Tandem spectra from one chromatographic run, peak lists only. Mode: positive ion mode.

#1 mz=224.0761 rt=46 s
73.029; 71 / 116.966; 223 / 137.964; 65 / 141.959; 67 / 142.982; 627 / 143.982; 62 / 144.962; 88 / 144.998; 189 / 155.975; 132 / 156.998; 101 / 165.055; 58 / 171.013; 696 / 172.953; 64 / 172.993; 109 / 173.029; 88 / 199.045; 788 / 200.046; 63 / 200.973; 96 / 201.024; 82 / 201.061; 1000 / 202.062; 118 / 203.057; 69.

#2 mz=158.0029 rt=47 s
55.935; 55 / 70.065; 52 / 72.081; 43 / 72.937; 107 / 76.928; 37 / 78.997; 264 / 88.968; 39 / 90.948; 49 / 95.086; 46 / 97.008; 452 / 97.065; 51 / 98.097; 35 / 106.992; 999 / 111.969; 62 / 112.076; 35 / 113.964; 592 / 125.003; 1000 / 128.951; 216 / 131.082; 48 / 131.975; 153 / 135.946; 37 / 141.959; 53.

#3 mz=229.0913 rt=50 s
84.960; 68 / 113.964; 264 / 116.966; 178 / 128.951; 400 / 137.964; 78 / 141.959; 151 / 142.982; 414 / 144.961; 104 / 144.998; 192 / 146.961; 68 / 155.975; 90 / 156.998; 80 / 170.914; 99 / 171.013; 406 / 173.029; 75 / 174.985; 89 / 177.993; 78 / 199.045; 598 / 200.974; 100 / 201.061; 1000 / 202.062; 89 / 206.891; 98.

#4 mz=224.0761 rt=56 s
73.029; 44 / 98.955; 35 / 116.966; 209 / 142.982; 577 / 144.961; 54 / 144.998; 127 / 155.975; 70 / 156.997; 90 / 171.013; 590 / 172.013; 35 / 172.952; 31 / 172.993; 45 / 173.010; 33 / 173.029; 74 / 197.029; 33 / 199.045; 705 / 200.047; 56 / 200.973; 38 / 201.024; 41 / 201.061; 1000 / 202.063; 97 / 203.057; 38.

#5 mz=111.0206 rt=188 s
64.979; 59 / 77.999; 46 / 79.018; 29 / 82.989; 1000 / 87.004; 288 / 88.004; 87 / 89.002; 35 / 96.009; 21 / 105.003; 21.

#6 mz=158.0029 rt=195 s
55.935; 348 / 70.958; 39 / 72.081; 57 / 72.937; 94 / 78.997; 219 / 88.968; 125 / 89.940; 32 / 90.948; 112 / 90.977; 213 / 97.008; 352 / 97.065; 36 / 106.992; 1000 / 107.950; 115 / 113.964; 173 / 125.003; 818 / 125.961; 72 / 128.951; 623 / 131.975; 46 / 135.946; 314 / 146.962; 145 / 153.956; 64 / 158.003; 42.

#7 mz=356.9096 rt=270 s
58.893; 48 / 64.978; 57 / 81.964; 56 / 89.060; 112 / 90.977; 1000 / 107.042; 58 / 171.220; 56 / 196.127; 58 / 220.934; 602 / 221.939; 105 / 288.921; 292 / 345.680; 62.

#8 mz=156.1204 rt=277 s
59.032; 29 / 74.097; 23 / 75.026; 50 / 77.042; 99 / 78.997; 49 / 87.062; 144 / 93.037; 67 / 95.086; 21 / 97.008; 99 / 97.065; 32 / 99.044; 30 / 105.073; 1000 / 106.073; 61 / 106.077; 48 / 106.992; 269 / 109.101; 22 / 113.108; 35 / 114.091; 41 / 115.094; 90 / 121.068; 32 / 125.003; 222 / 133.105; 260.

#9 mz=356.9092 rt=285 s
57.006; 45 / 57.007; 39 / 71.069; 44 / 90.977; 1000 / 123.962; 56 / 137.058; 51 / 139.073; 47 / 211.865; 58 / 220.935; 550 / 233.221; 59 / 236.098; 54 / 241.821; 48 / 288.922; 235.

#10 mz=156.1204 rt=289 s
59.032; 28 / 75.026; 34 / 77.042; 83 / 78.997; 27 / 87.063; 134 / 93.037; 61 / 97.008; 46 / 97.065; 25 / 105.073; 1000 / 106.073; 65 / 106.076; 43 / 106.992; 153 / 113.107; 27 / 115.094; 79 / 121.068; 33 / 125.003; 119 / 133.105; 272.

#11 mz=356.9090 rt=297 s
58.936; 45 / 59.065; 47 / 69.051; 49 / 74.998; 41 / 83.036; 43 / 90.977; 1000 / 131.958; 53 / 138.851; 54 / 139.843; 51 / 148.085; 46 / 185.805; 53 / 218.981; 59 / 220.935; 548 / 239.249; 48 / 288.922; 231 / 327.379; 51 / 328.252; 48.

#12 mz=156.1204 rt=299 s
59.032; 35 / 62.990; 27 / 75.026; 35 / 77.042; 84 / 87.063; 147 / 93.037; 75 / 97.008; 33 / 105.073; 1000 / 106.073; 54 / 106.076; 47 / 106.992; 78 / 114.091; 20 / 115.094; 83 / 115.964; 24 / 121.068; 31 / 125.003; 60 / 133.105; 257.

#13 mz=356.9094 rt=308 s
52.016; 34 / 58.083; 42 / 87.044; 48 / 90.977; 1000 / 220.935; 537 / 230.147; 49 / 288.921; 341 / 338.351; 47.

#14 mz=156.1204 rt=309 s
59.032; 28 / 75.026; 43 / 77.042; 79 / 87.063; 140 / 93.037; 75 / 99.044; 31 / 103.057; 20 / 105.073; 1000 / 106.073; 49 / 106.076; 38 / 106.992; 42 / 115.094; 79 / 121.068; 26 / 125.003; 32 / 133.105; 236.

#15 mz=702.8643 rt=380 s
59.014; 37 / 83.023; 46 / 89.971; 47 / 90.977; 431 / 91.887; 125 / 114.137; 50 / 158.964; 601 / 178.820; 47 / 193.892; 54 / 198.999; 47 / 199.769; 43 / 216.923; 62 / 226.951; 1000 / 252.183; 53 / 362.926; 91 / 685.427; 54.

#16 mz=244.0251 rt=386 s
59.960; 29 / 66.042; 28 / 90.977; 96 / 91.888; 77 / 106.951; 32 / 107.967; 238 / 108.892; 30 / 111.080; 34 / 165.978; 226 / 169.086; 41 / 173.094; 40 / 222.055; 37 / 226.180; 46 / 244.025; 1000.

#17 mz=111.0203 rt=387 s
69.045; 46 / 70.065; 44 / 72.937; 46 / 77.999; 170 / 78.999; 55 / 83.061; 24 / 87.004; 1000 / 88.004; 990 / 89.002; 434 / 90.001; 25 / 90.948; 37 / 91.888; 20 / 96.009; 73 / 97.010; 350 / 98.007; 119.

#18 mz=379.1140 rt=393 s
60.990; 28 / 90.977; 196 / 106.951; 37 / 107.967; 83 / 136.931; 38 / 142.939; 281 / 184.889; 83 / 226.951; 49 / 234.243; 52 / 311.127; 1000 / 312.129; 139 / 364.843; 40 / 368.711; 39.

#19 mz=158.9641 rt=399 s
57.070; 21 / 72.081; 35 / 87.055; 23 / 90.977; 1000 / 91.888; 34 / 98.096; 26 / 102.092; 111 / 113.964; 47 / 128.951; 25.

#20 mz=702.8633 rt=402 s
55.930; 38 / 80.953; 47 / 80.999; 38 / 90.977; 686 / 158.964; 653 / 226.952; 1000 / 233.966; 50 / 362.927; 57 / 423.774; 48 / 472.542; 44 / 517.592; 47 / 523.359; 48 / 577.345; 52 / 607.698; 46.

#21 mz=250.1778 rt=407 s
57.004; 67 / 59.049; 79 / 60.912; 55 / 61.081; 56 / 80.921; 66 / 81.070; 75 / 98.984; 102 / 177.115; 72 / 250.178; 1000.

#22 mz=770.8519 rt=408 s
50.013; 52 / 90.977; 542 / 91.888; 137 / 131.984; 60 / 132.100; 66 / 154.833; 57 / 158.964; 462 / 226.952; 1000 / 245.824; 69 / 362.927; 95 / 420.827; 70.

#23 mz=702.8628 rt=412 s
68.017; 34 / 90.977; 593 / 91.888; 65 / 113.024; 38 / 158.964; 682 / 172.077; 39 / 226.951; 1000 / 289.201; 40 / 294.940; 48 / 321.818; 39 / 362.926; 100 / 430.914; 58 / 672.111; 41.

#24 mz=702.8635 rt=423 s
65.976; 25 / 87.881; 30 / 89.060; 29 / 90.977; 550 / 98.896; 31 / 137.165; 35 / 158.964; 726 / 166.094; 33 / 188.160; 29 / 194.907; 26 / 198.047; 32 / 216.800; 31 / 226.951; 1000 / 227.955; 45 / 276.081; 28 / 294.937; 46 / 338.997; 31 / 362.926; 61 / 589.842; 32.

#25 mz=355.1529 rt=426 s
52.900; 47 / 82.945; 300 / 87.961; 64 / 90.977; 444 / 91.057; 58 / 91.888; 59 / 109.101; 111 / 116.156; 59 / 142.939; 459 / 158.964; 96 / 218.919; 74 / 228.093; 64 / 297.731; 70 / 350.099; 71 / 355.152; 1000.

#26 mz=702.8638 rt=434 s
90.977; 625 / 91.887; 38 / 131.864; 27 / 155.168; 32 / 158.964; 725 / 226.951; 1000 / 227.955; 66 / 259.276; 35 / 265.065; 33 / 294.939; 48 / 362.926; 70 / 437.878; 38 / 440.465; 32 / 551.491; 32 / 699.452; 34.

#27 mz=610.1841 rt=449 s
64.978; 194 / 73.047; 865 / 91.057; 958 / 91.888; 112 / 149.045; 305 / 167.056; 281 / 200.952; 279 / 221.084; 382 / 239.095; 498 / 241.767; 82 / 268.978; 187 / 281.051; 125 / 285.010; 699 / 299.063; 344 / 300.063; 73 / 355.070; 1000 / 356.070; 252 / 400.927; 80 / 415.033; 68 / 449.426; 69 / 467.946; 82 / 596.184; 72.

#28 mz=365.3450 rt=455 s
73.992; 26 / 74.070; 31 / 89.060; 923 / 90.063; 56 / 90.977; 190 / 91.889; 49 / 92.981; 39 / 107.070; 50 / 107.896; 34 / 123.042; 53 / 133.086; 135 / 134.089; 36 / 137.058; 48 / 151.097; 1000 / 152.100; 170 / 158.964; 41 / 228.956; 53 / 251.143; 38 / 275.897; 36 / 284.295; 78 / 324.367; 39.

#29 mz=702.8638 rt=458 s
90.977; 520 / 158.964; 514 / 160.937; 33 / 176.969; 35 / 226.951; 1000 / 324.979; 37 / 362.927; 100 / 418.438; 36 / 468.303; 37 / 469.987; 48 / 482.691; 40 / 509.622; 34.

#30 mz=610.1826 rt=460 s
64.978; 95 / 73.047; 950 / 91.057; 1000 / 91.887; 200 / 149.045; 191 / 167.055; 258 / 193.884; 76 / 200.953; 79 / 221.084; 344 / 239.095; 446 / 268.979; 168 / 281.051; 124 / 285.009; 589 / 286.010; 94 / 299.062; 458 / 300.061; 123 / 355.070; 687 / 356.070; 297 / 357.068; 123 / 433.530; 76 / 479.135; 91 / 530.447; 84.

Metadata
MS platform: Q Exactive
Study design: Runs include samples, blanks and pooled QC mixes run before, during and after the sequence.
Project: Laboratory UC Berkeley Metabolomics
Keywords: metabolomics, LC/MS
MassIVE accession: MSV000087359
